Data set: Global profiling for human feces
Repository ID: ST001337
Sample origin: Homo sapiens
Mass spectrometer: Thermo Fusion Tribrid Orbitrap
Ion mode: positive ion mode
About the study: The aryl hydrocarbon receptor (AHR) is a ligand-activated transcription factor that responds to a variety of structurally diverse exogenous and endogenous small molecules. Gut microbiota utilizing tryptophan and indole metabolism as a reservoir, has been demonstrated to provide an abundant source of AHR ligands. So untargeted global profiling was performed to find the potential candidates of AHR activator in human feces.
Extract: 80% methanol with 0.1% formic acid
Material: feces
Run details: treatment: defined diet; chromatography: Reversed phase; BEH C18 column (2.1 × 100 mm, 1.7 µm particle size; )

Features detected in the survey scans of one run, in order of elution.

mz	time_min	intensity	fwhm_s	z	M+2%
115.0756	5.28	1.3e6	6	-	-
192.0656	5.28	1.3e6	8	1	-
184.0969	5.28	7.3e5	12	1	-
324.1918	5.28	2.3e5	7	-	-
373.2445	5.28	1.2e5	6	-	-
240.0543	5.28	1.1e5	5	-	-
129.0912	5.28	1.0e5	8	-	-
336.1919	5.28	7.6e4	5	-	-
181.1224	5.29	1.1e6	6	-	-
267.1202	5.29	8.2e5	5	-	-
93.0701	5.29	7.1e5	6	-	-
135.1170	5.29	6.2e5	6	-	-
118.0653	5.29	5.6e5	7	-	-
79.0545	5.29	4.3e5	7	-	-
145.1013	5.29	4.0e5	6	-	-
149.0962	5.29	3.9e5	7	-	-
131.0857	5.29	3.6e5	6	-	-
245.1383	5.29	3.2e5	6	-	-
154.0976	5.29	2.2e5	100	-	-
206.1288	5.29	2.0e5	6	-	-
188.1646	5.29	1.2e5	7	-	-
313.1182	5.29	8.2e4	12	-	-
237.1598	5.29	8.1e4	9	-	-
147.1170	5.31	1.0e6	6	-	-
432.2804	5.31	6.1e5	5	-	-
165.1275	5.31	3.1e5	6	-	-
415.2538	5.31	2.7e5	4	-	-
175.1118	5.31	2.2e5	6	-	-
251.1253	5.31	2.2e5	6	-	-
164.1435	5.31	2.0e5	7	-	-
199.1442	5.31	9.8e4	12	-	-
256.6631	5.31	9.0e4	7	-	-
299.1602	5.31	8.5e4	6	-	-
245.1285	5.33	7.8e5	6	-	-
136.0758	5.33	7.6e5	6	-	-
321.1445	5.33	7.0e5	5	-	-
228.1019	5.33	4.6e5	5	-	-
330.2387	5.33	3.5e5	7	-	-
342.2023	5.33	2.3e5	6	-	-
191.0703	5.33	2.1e5	14	-	-
